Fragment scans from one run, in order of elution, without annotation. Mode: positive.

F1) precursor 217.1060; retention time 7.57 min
122.1083,"47"
132.9573,"43"
133.9293,"235"
134.9218,"58"
151.9379,"120"
152.0262,"34"
161.0988,"47"
173.9818,"51"
174.9586,"70"
174.9884,"41"
176.9162,"58"
177.0072,"68"
182.1041,"75"
183.0860,"34"
185.0982,"79"
188.9352,"47"
192.0107,"51"
192.9810,"70"
201.2256,"36"
212.0459,"45"
213.9794,"45"
217.1057,"999"

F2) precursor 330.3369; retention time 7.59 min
149.0115,"57"
152.8138,"68"
187.0115,"64"
209.1115,"44"
213.1905,"53"
221.1957,"60"
246.0701,"57"
266.2425,"57"
269.0221,"82"
269.2083,"44"
270.8531,"51"
273.0212,"44"
286.9672,"44"
289.0871,"51"
289.9604,"57"
290.8735,"71"
293.2550,"44"
296.0690,"66"
305.1893,"44"
312.3286,"106"
328.3258,"53"
330.3404,"999"

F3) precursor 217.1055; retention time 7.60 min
92.8984,"72"
124.9434,"99"
130.9974,"59"
133.9269,"234"
142.0132,"54"
147.0907,"72"
149.0114,"56"
151.9365,"282"
159.0361,"102"
159.1194,"54"
166.9484,"62"
176.8829,"72"
177.0095,"91"
190.9965,"89"
195.9653,"51"
217.1055,"999"

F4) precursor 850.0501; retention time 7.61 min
160.8336,"76"
246.7400,"59"
296.1909,"88"
321.0163,"61"
404.0747,"61"
541.0474,"61"
543.9852,"70"
564.9664,"70"
566.0303,"74"
615.9006,"63"
672.2188,"61"
675.9855,"158"
688.5073,"86"
758.5602,"61"
773.0934,"74"
803.1110,"68"
808.0062,"999"
809.0117,"295"
810.0087,"104"
817.3856,"68"
835.0020,"65"
850.0449,"221"

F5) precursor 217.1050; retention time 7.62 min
97.0636,"87"
132.9988,"99"
149.0108,"73"
151.9353,"110"
158.9504,"67"
158.9977,"73"
173.9845,"107"
174.9556,"107"
174.9775,"122"
192.9431,"75"
192.9664,"87"
193.0884,"70"
194.0077,"78"
194.9765,"107"
197.1189,"105"
206.1258,"105"
212.9967,"64"
214.1325,"52"
214.7513,"32"
214.9570,"41"
215.1015,"38"
217.1047,"999"

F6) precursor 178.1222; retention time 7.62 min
79.0200,"54"
119.0443,"75"
132.0099,"56"
135.9299,"46"
146.0080,"64"
149.0120,"51"
165.9776,"86"
176.0123,"32"
178.1247,"999"

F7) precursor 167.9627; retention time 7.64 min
84.9598,"999"
85.9597,"124"
102.9681,"85"
105.9615,"205"
106.9634,"116"
123.9627,"93"
125.9697,"70"
125.9834,"101"
126.1020,"85"
132.0033,"66"
141.0198,"85"
143.9942,"221"
144.9770,"70"
149.0118,"58"
149.9394,"85"
151.0955,"352"
152.9859,"46"
156.0696,"93"
162.0118,"256"
165.0079,"89"
167.9631,"271"

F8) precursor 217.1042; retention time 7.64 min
92.8964,"91"
116.9833,"106"
128.9865,"73"
133.9258,"94"
134.9282,"67"
134.9933,"94"
139.9641,"79"
151.9367,"236"
158.1104,"79"
173.1083,"127"
174.1302,"85"
176.9122,"58"
176.9592,"115"
177.0108,"58"
184.9511,"79"
192.9649,"58"
194.9803,"94"
195.0190,"67"
198.0705,"115"
199.9969,"73"
210.9729,"82"
217.1046,"999"

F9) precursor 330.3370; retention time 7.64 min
79.0186,"59"
81.0667,"122"
83.9291,"62"
95.0825,"59"
113.0266,"62"
163.1123,"71"
171.0174,"71"
174.8930,"68"
218.1100,"96"
225.0195,"68"
226.8981,"65"
236.9819,"74"
246.0477,"65"
249.0928,"65"
287.0746,"71"
292.0442,"96"
294.3186,"88"
305.8879,"62"
312.2871,"153"
312.3341,"102"
326.0439,"79"
330.3394,"999"

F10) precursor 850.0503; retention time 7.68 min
107.9834,"67"
133.9686,"54"
214.9423,"58"
301.2733,"65"
356.2172,"67"
371.9529,"60"
401.0578,"56"
430.9013,"85"
435.9038,"67"
625.6437,"61"
655.9706,"86"
675.9104,"61"
675.9777,"79"
696.9130,"61"
732.9756,"58"
781.9945,"56"
789.0532,"61"
806.4561,"63"
807.9960,"999"
809.0104,"175"
827.9957,"60"
850.0540,"305"

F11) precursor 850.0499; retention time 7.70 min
105.0475,"68"
148.9732,"70"
176.9240,"63"
201.0762,"85"
245.0219,"63"
247.1519,"65"
375.9258,"65"
431.9512,"87"
467.2985,"104"
648.7530,"90"
675.9943,"121"
692.9490,"75"
693.9920,"90"
715.8685,"68"
776.1901,"65"
784.4773,"65"
801.3666,"70"
806.9888,"70"
808.0022,"999"
808.9606,"68"
809.0101,"269"
850.0426,"395"

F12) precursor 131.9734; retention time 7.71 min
74.9755,"101"
82.9263,"64"
84.9912,"150"
85.9451,"67"
86.0941,"999"
97.0269,"153"
98.0063,"180"
108.9147,"45"
111.0161,"123"
113.9630,"251"
116.9853,"120"
120.0262,"123"
121.0307,"86"
121.9652,"819"
123.9453,"90"
131.9739,"344"

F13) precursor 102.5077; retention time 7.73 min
79.0168,"187"
87.9969,"50"
88.0214,"999"
89.0261,"62"
91.0018,"167"
97.0276,"274"
98.0129,"53"
98.0274,"59"
100.0083,"65"

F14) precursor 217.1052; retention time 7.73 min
102.0296,"53"
128.9262,"47"
133.9268,"150"
139.0653,"55"
141.0004,"69"
150.9805,"61"
151.9382,"34"
151.9767,"41"
153.9351,"57"
173.9825,"45"
174.9565,"104"
175.9774,"37"
176.9149,"61"
176.9561,"53"
189.9897,"30"
194.9618,"41"
202.9965,"45"
217.1042,"999"

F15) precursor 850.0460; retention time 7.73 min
121.9583,"73"
125.9566,"84"
150.0121,"64"
156.9878,"78"
176.9669,"84"
206.1575,"58"
243.1680,"58"
295.9915,"84"
360.4306,"80"
386.8425,"75"
466.2564,"60"
543.9584,"73"
547.8115,"64"
563.9557,"71"
635.9878,"124"
675.9838,"78"
779.7955,"71"
807.9424,"102"
808.0071,"999"
808.0817,"80"
809.0056,"195"
850.0503,"453"

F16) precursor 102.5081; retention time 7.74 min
79.0160,"358"
79.1047,"25"
88.0221,"999"
89.0240,"121"
91.0000,"211"
97.0284,"701"
98.0280,"47"
100.0068,"228"

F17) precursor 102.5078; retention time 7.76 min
79.0141,"162"
85.9454,"60"
88.0209,"999"
90.9479,"36"
90.9993,"314"
91.0271,"22"
94.0110,"62"
97.0066,"72"
97.0276,"222"
99.9915,"56"
100.0057,"144"
100.0292,"52"

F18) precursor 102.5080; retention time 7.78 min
79.0156,"594"
87.9814,"63"
88.0222,"959"
90.9080,"49"
90.9988,"253"
91.0280,"63"
91.0536,"37"
97.0273,"999"
98.0302,"83"
100.0054,"181"
100.0261,"55"

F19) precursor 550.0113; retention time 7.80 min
74.9318,"150"
83.0829,"170"
115.9610,"340"
133.9704,"175"
155.9902,"170"
165.0321,"150"
175.9857,"170"
177.0164,"155"
245.9386,"155"
333.8838,"140"
336.9270,"140"
340.7844,"190"
419.1876,"175"
439.6942,"155"
486.4621,"180"
526.9918,"999"
527.0366,"140"
527.5157,"375"
530.8528,"185"
531.8853,"165"
538.4906,"330"
547.1723,"240"

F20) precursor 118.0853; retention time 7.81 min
99.9534,"70"
100.0719,"47"
113.9629,"64"
118.0835,"999"

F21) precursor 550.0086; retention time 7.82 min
115.9580,"424"
133.9701,"176"
134.9700,"133"
156.9861,"137"
177.1067,"137"
227.9275,"133"
268.9160,"150"
321.9294,"137"
414.0040,"159"
415.1887,"137"
472.0887,"193"
472.1815,"137"
496.6006,"146"
511.2424,"137"
511.9743,"150"
525.9948,"223"
526.9940,"999"
527.4984,"210"
529.0015,"167"
536.9974,"197"
538.9969,"253"
540.3571,"163"

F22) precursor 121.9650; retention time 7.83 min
79.0175,"23"
90.9465,"24"
92.0243,"33"
95.0058,"33"
97.9672,"31"
110.0225,"33"
111.9668,"28"
112.0160,"44"
113.9613,"47"
121.9656,"999"

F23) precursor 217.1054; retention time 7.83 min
83.0205,"52"
87.8856,"104"
90.9715,"86"
105.9627,"64"
131.9730,"64"
132.9585,"59"
133.9297,"62"
149.0121,"67"
151.9405,"47"
161.0154,"72"
169.9478,"72"
171.0143,"150"
174.9504,"79"
176.0839,"64"
177.0158,"47"
181.9770,"47"
192.1240,"96"
194.9753,"79"
205.0007,"62"
207.1289,"99"
214.8637,"52"
217.1056,"999"

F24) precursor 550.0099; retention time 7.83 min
115.9585,"336"
133.9679,"515"
165.0731,"114"
234.1212,"114"
236.9788,"122"
318.8031,"114"
321.9276,"164"
340.9359,"214"
393.1671,"122"
440.4943,"153"
446.9124,"160"
451.9545,"118"
456.2057,"122"
470.7465,"175"
515.5042,"137"
519.4897,"126"
523.2261,"137"
526.9938,"999"
527.4975,"179"
529.4185,"122"
530.5436,"114"
539.0059,"126"

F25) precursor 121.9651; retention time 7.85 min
80.9295,"25"
89.9362,"27"
95.0058,"43"
99.9483,"27"
104.0088,"33"
107.0221,"37"
111.0366,"33"
111.9395,"15"
113.9639,"131"
121.9643,"999"

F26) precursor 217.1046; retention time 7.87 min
98.9701,"52"
116.9713,"72"
131.0029,"74"
133.0610,"61"
133.9270,"56"
134.0960,"39"
134.9847,"54"
151.9346,"147"
157.9773,"76"
165.0532,"50"
168.9932,"32"
174.9586,"43"
179.0827,"52"
183.0972,"74"
192.9640,"56"
193.0072,"82"
194.9225,"143"
194.9739,"52"
203.1274,"52"
209.0256,"39"
213.0332,"67"
217.1052,"999"

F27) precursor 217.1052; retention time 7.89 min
133.9249,"275"
138.0325,"61"
146.0821,"58"
151.9364,"95"
152.9386,"45"
155.9743,"55"
157.9635,"71"
164.9824,"79"
170.9821,"58"
173.0985,"100"
173.9570,"58"
174.9535,"174"
177.0063,"135"
184.9511,"61"
192.9728,"85"
193.9888,"87"
194.9225,"40"
197.9931,"53"
215.0872,"66"
217.1051,"999"

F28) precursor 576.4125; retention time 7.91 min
89.0572,"109"
113.0020,"64"
121.0611,"94"
133.0866,"72"
165.0913,"85"
195.1637,"87"
233.1874,"83"
286.1465,"68"
321.2480,"72"
325.1516,"64"
344.1585,"70"
375.1317,"70"
383.2608,"66"
474.6714,"66"
530.0450,"66"
546.8433,"68"
550.0092,"66"
559.3765,"339"
562.9603,"70"
573.3559,"66"
574.3167,"68"
576.4106,"999"

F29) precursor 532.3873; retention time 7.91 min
89.0548,"91"
97.0639,"82"
121.0635,"137"
133.0835,"252"
133.9968,"112"
134.0869,"158"
163.0160,"79"
177.0900,"91"
243.9560,"88"
270.9930,"106"
277.2148,"137"
319.2445,"88"
359.1809,"94"
403.2369,"210"
439.0600,"109"
455.9193,"88"
511.0102,"100"
515.3568,"543"
516.3693,"115"
517.3787,"112"
530.3458,"82"
532.3856,"999"

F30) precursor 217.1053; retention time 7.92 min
90.9735,"58"
99.0395,"64"
112.0715,"48"
115.9236,"53"
132.9599,"69"
133.9300,"61"
151.9370,"61"
152.9292,"41"
158.9770,"53"
174.9537,"53"
174.9837,"71"
175.0066,"74"
176.0185,"71"
176.0583,"76"
190.9569,"61"
192.9598,"81"
193.9838,"58"
195.0139,"53"
195.0423,"51"
212.0145,"48"
217.1038,"999"

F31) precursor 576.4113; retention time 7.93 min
89.0552,"121"
121.0659,"183"
133.0851,"75"
203.0228,"100"
233.1880,"301"
234.1961,"106"
245.0843,"98"
261.2235,"77"
277.0703,"77"
277.2195,"82"
321.2708,"98"
332.9539,"80"
360.6507,"77"
408.0192,"85"
453.1366,"75"
458.9287,"82"
461.5379,"75"
466.9603,"82"
509.9906,"75"
559.3642,"98"
559.3959,"106"
576.4120,"999"

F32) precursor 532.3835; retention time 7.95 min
121.0645,"111"
192.9984,"121"
201.0706,"100"
210.1210,"90"
233.1957,"131"
240.1166,"118"
253.1459,"142"
277.2152,"107"
340.0168,"156"
342.8183,"121"
358.0159,"100"
378.8442,"118"
422.9046,"100"
436.9990,"145"
439.9846,"97"
458.9136,"97"
467.8571,"97"
470.9914,"90"
509.0580,"97"
511.0198,"111"
515.3752,"391"
532.3887,"999"

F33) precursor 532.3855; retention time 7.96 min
89.0576,"233"
133.0851,"198"
161.9991,"109"
165.0928,"86"
175.0325,"86"
233.1906,"109"
277.2133,"156"
321.2517,"109"
335.1435,"86"
341.1201,"109"
374.4335,"89"
389.1263,"99"
403.2307,"121"
425.4290,"102"
425.9752,"131"
462.8891,"89"
466.9698,"102"
469.9018,"109"
495.8127,"102"
515.3644,"163"
516.3646,"134"
532.3898,"999"

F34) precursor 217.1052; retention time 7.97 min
84.9567,"58"
85.0976,"66"
90.9771,"56"
92.8998,"66"
137.9286,"58"
151.9364,"109"
166.9464,"48"
169.1573,"74"
174.9511,"172"
175.1207,"46"
175.9794,"51"
176.9762,"51"
188.9935,"71"
194.0051,"91"
201.0177,"86"
202.1235,"61"
206.9613,"63"
217.1052,"999"

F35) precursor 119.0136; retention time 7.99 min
90.9449,"866"
94.9405,"899"
98.9400,"433"
101.0526,"766"
113.9583,"366"
119.0161,"999"

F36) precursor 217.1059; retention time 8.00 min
105.0432,"53"
113.9610,"72"
133.9315,"130"
150.9760,"53"
151.9363,"152"
174.9550,"43"
175.0985,"41"
175.9894,"62"
176.9088,"78"
176.9572,"45"
177.0191,"43"
189.0427,"55"
192.9519,"53"
193.0048,"56"
193.0401,"55"
194.1200,"37"
194.9903,"51"
199.1099,"35"
200.1019,"74"
203.1379,"37"
205.1130,"56"
217.1057,"999"

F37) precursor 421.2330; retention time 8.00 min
120.0803,"28"
134.9995,"32"
146.9818,"99"
163.9871,"29"
200.9466,"35"
207.0602,"37"
221.0642,"29"
228.9836,"29"
238.8817,"32"
249.8956,"32"
269.0865,"30"
306.0223,"29"
321.1049,"32"
321.1461,"135"
341.2653,"67"
354.8252,"36"
375.0827,"31"
381.3945,"32"
412.1234,"47"
419.2015,"34"
419.6515,"39"
421.2351,"999"

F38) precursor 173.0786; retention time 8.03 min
90.9023,"92"
97.0139,"56"
113.9660,"77"
118.9121,"41"
130.0610,"97"
131.9302,"236"
131.9745,"34"
137.0961,"34"
148.9785,"47"
149.9400,"327"
150.0144,"94"
150.9427,"135"
150.9686,"54"
151.9391,"47"
153.9525,"125"
155.1403,"49"
155.9731,"86"
158.9588,"51"
167.0171,"64"
167.9507,"41"
167.9713,"67"
173.0780,"999"

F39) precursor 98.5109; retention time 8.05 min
77.9962,"94"
80.9353,"26"
82.9947,"102"
86.0102,"48"
87.0030,"992"
88.0009,"51"
90.0049,"25"
90.1162,"61"
90.9472,"41"
92.0010,"41"
95.0082,"145"
96.0074,"999"
97.0056,"48"

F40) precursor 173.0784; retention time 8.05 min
90.9041,"46"
118.9064,"30"
119.9495,"29"
127.9710,"64"
128.9632,"27"
129.9907,"34"
130.9677,"16"
131.9300,"267"
132.9666,"29"
137.9623,"40"
141.1314,"39"
148.9451,"17"
149.9420,"161"
150.9454,"21"
150.9680,"34"
151.9437,"30"
154.9628,"31"
167.0126,"26"
167.9526,"22"
173.0783,"999"

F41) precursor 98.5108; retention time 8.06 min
77.9807,"39"
77.9959,"165"
82.9959,"43"
86.0038,"136"
87.0030,"999"
88.0013,"83"
88.0220,"42"
90.9434,"70"
95.0090,"39"
96.0078,"533"
97.0079,"29"

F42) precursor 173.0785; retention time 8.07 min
90.9007,"84"
90.9468,"52"
109.9558,"20"
114.0914,"55"
125.9651,"32"
130.0601,"45"
130.9972,"36"
131.9298,"256"
132.9679,"32"
133.9658,"41"
148.9861,"43"
149.9400,"289"
150.0141,"45"
151.9408,"89"
153.9542,"66"
154.9650,"30"
155.9704,"43"
157.1199,"21"
160.1126,"57"
167.9475,"71"
173.0795,"999"

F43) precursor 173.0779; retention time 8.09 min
90.9003,"47"
90.9459,"18"
121.0074,"29"
131.9275,"207"
131.9995,"57"
132.1009,"22"
132.8908,"25"
137.9650,"26"
148.9745,"35"
149.9402,"293"
149.9833,"44"
150.0150,"90"
150.9522,"44"
151.9335,"35"
152.9664,"52"
154.9683,"22"
155.9418,"36"
155.9769,"82"
167.9515,"94"
168.9721,"44"
173.0791,"999"

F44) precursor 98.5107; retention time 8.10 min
77.9987,"46"
86.0044,"78"
87.0028,"999"
88.9491,"26"
90.9472,"20"
95.0113,"93"
96.0073,"726"
97.0001,"23"

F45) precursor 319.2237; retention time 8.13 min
157.0935,"190"
165.9494,"119"
174.0037,"200"
185.1912,"105"
229.0064,"128"
236.9610,"109"
244.8616,"109"
261.0557,"114"
263.2415,"86"
273.0284,"86"
276.1322,"133"
277.2016,"119"
278.8810,"105"
289.1144,"86"
291.1092,"109"
295.8582,"81"
296.8815,"124"
306.1033,"119"
307.2409,"171"
309.6821,"52"
317.1223,"57"
319.2223,"999"

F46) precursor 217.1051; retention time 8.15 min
80.9471,"75"
83.0186,"53"
113.9632,"55"
119.0843,"42"
133.9256,"102"
139.9257,"38"
140.9738,"49"
159.0113,"51"
160.9568,"44"
162.9727,"46"
169.9539,"80"
176.9559,"60"
186.9908,"82"
192.9566,"51"
193.9916,"62"
194.9210,"66"
194.9633,"60"
195.0218,"77"
198.1819,"49"
199.0682,"42"
204.0233,"97"
217.1046,"999"

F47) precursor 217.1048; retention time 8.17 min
120.0893,"111"
133.9034,"66"
133.9242,"307"
134.8948,"96"
135.0742,"66"
139.9856,"102"
140.0674,"102"
151.9380,"160"
157.0556,"90"
159.0076,"93"
161.8880,"69"
168.1061,"96"
174.9518,"247"
177.1099,"108"
185.0951,"81"
192.9577,"69"
192.9807,"84"
195.0356,"96"
196.9595,"81"
201.9676,"78"
212.9515,"87"
217.1066,"999"

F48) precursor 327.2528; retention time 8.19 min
118.9431,"81"
155.1734,"84"
159.0835,"88"
160.1392,"81"
164.9818,"113"
175.9576,"91"
203.1548,"106"
209.8824,"91"
210.1928,"81"
212.9119,"91"
215.0593,"88"
227.0473,"81"
228.8674,"113"
234.9848,"88"
247.1133,"84"
247.7620,"130"
275.1596,"84"
291.0538,"81"
311.1975,"91"
311.3189,"84"
320.8572,"98"
327.2513,"999"

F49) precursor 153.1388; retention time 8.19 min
107.9596,"61"
108.0416,"89"
108.0850,"69"
108.9594,"89"
109.9560,"138"
128.9872,"138"
131.9709,"65"
133.9528,"45"
153.1386,"999"

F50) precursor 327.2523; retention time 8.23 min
77.0017,"124"
153.9461,"64"
154.1066,"64"
178.9743,"42"
206.9358,"89"
224.9326,"59"
226.9639,"49"
232.9351,"74"
236.0608,"62"
239.8627,"62"
242.0363,"121"
263.1461,"72"
269.2054,"62"
280.8555,"45"
282.8781,"64"
286.8983,"64"
287.9579,"47"
307.9425,"49"
310.3064,"59"
310.8372,"64"
314.3284,"49"
327.2487,"999"

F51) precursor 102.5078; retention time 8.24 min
79.0164,"378"
81.9944,"54"
84.9520,"67"
88.0223,"999"
91.0000,"209"
91.0260,"65"
91.9979,"115"
97.0273,"286"
100.0052,"65"

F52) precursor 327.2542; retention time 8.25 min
77.0043,"150"
95.0173,"92"
95.0485,"57"
99.0769,"64"
111.1178,"46"
113.0257,"55"
131.0877,"55"
149.9793,"48"
158.9632,"64"
202.8338,"46"
236.9888,"46"
246.9451,"60"
273.0001,"64"
279.0493,"71"
281.0302,"48"
285.1447,"49"
303.7333,"81"
303.9141,"59"
310.3098,"139"
311.3187,"90"
325.2820,"77"
327.2504,"999"

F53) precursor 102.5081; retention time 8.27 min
79.0140,"233"
85.0612,"55"
88.0210,"999"
90.9995,"102"
97.0290,"280"
100.0267,"64"

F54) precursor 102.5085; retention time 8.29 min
79.0147,"90"
88.0210,"999"
88.1089,"49"
91.0008,"273"
91.0250,"51"
91.9992,"123"
97.0272,"452"
100.0068,"145"

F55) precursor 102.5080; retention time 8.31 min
79.0154,"411"
80.9301,"53"
88.0216,"999"
89.0207,"87"
90.0193,"74"
91.0002,"273"
97.0277,"217"
100.0047,"252"
100.0297,"72"

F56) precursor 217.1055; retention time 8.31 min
90.9788,"60"
125.0955,"56"
131.9278,"56"
133.9297,"198"
135.9248,"86"
139.9991,"46"
145.9552,"60"
151.9374,"208"
159.0070,"90"
169.9462,"84"
174.9655,"110"
177.0072,"90"
177.0369,"52"
180.0758,"44"
185.0311,"64"
191.1011,"50"
191.9520,"52"
193.9624,"98"
195.0142,"104"
198.0033,"60"
201.1174,"62"
217.1045,"999"

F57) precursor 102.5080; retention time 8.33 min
79.0158,"235"
85.0647,"62"
86.9903,"69"
88.0219,"999"
89.0202,"111"
97.0272,"406"
97.9073,"27"
100.0057,"143"
100.0310,"166"
100.9947,"92"

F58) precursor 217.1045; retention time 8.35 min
92.8986,"58"
127.9851,"84"
132.9343,"38"
135.9130,"32"
140.1031,"50"
144.9809,"46"
146.9705,"60"
149.0127,"48"
151.9395,"211"
158.0165,"70"
169.9418,"32"
174.9536,"132"
175.9556,"48"
176.9418,"70"
176.9775,"44"
179.8998,"40"
195.0241,"52"
200.8575,"40"
209.9792,"50"
211.9824,"72"
212.9378,"46"
217.1063,"999"

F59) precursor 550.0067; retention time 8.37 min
113.9635,"151"
133.9716,"203"
136.9323,"137"
145.0332,"141"
175.9869,"151"
234.0428,"231"
236.9595,"132"
245.9425,"155"
299.0742,"170"
388.3793,"146"
506.9608,"146"
514.0230,"141"
515.2441,"170"
525.0620,"179"
526.4961,"137"
526.9927,"999"
527.4916,"877"
528.9822,"174"
530.9995,"141"
537.0019,"278"
538.4980,"509"
547.3875,"165"

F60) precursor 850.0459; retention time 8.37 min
164.9588,"75"
246.9212,"190"
248.9124,"80"
259.9325,"80"
291.2222,"123"
313.1252,"92"
348.3985,"103"
357.9990,"95"
409.0388,"112"
439.2292,"92"
468.1114,"75"
583.9733,"75"
591.5509,"77"
645.8843,"92"
675.9676,"80"
710.4624,"77"
718.2276,"83"
725.6043,"80"
756.8187,"77"
807.9985,"999"
809.0040,"500"
850.0540,"497"

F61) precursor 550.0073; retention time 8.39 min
115.9590,"504"
133.9688,"691"
169.0971,"162"
172.1150,"166"
201.9628,"162"
214.9518,"132"
272.1749,"162"
300.9946,"171"
334.9704,"132"
398.0092,"162"
414.0711,"147"
422.1879,"176"
437.1200,"186"
503.2001,"147"
506.9022,"211"
509.1296,"162"
524.4920,"137"
525.9971,"235"
526.9950,"999"
527.4959,"500"
538.4973,"245"
547.4036,"186"

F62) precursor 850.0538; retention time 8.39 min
204.0903,"101"
244.9292,"88"
302.9981,"88"
413.0818,"120"
446.0986,"114"
557.0792,"120"
563.9761,"166"
564.9762,"88"
594.8492,"114"
595.0556,"127"
635.8105,"117"
668.2564,"104"
674.5252,"130"
675.9879,"160"
678.0017,"91"
694.7894,"91"
696.2419,"91"
760.8798,"104"
807.9998,"999"
809.0186,"124"
809.9850,"208"
850.0425,"524"

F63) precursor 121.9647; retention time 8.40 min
80.9399,"29"
82.9357,"30"
88.0234,"62"
90.9024,"47"
98.0180,"97"
98.9483,"26"
111.9352,"29"
113.9434,"36"
113.9663,"124"
121.9655,"999"

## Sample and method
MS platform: maXis
Study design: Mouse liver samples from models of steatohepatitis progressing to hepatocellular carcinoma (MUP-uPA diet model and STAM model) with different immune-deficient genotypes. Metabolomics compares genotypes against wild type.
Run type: blank
Data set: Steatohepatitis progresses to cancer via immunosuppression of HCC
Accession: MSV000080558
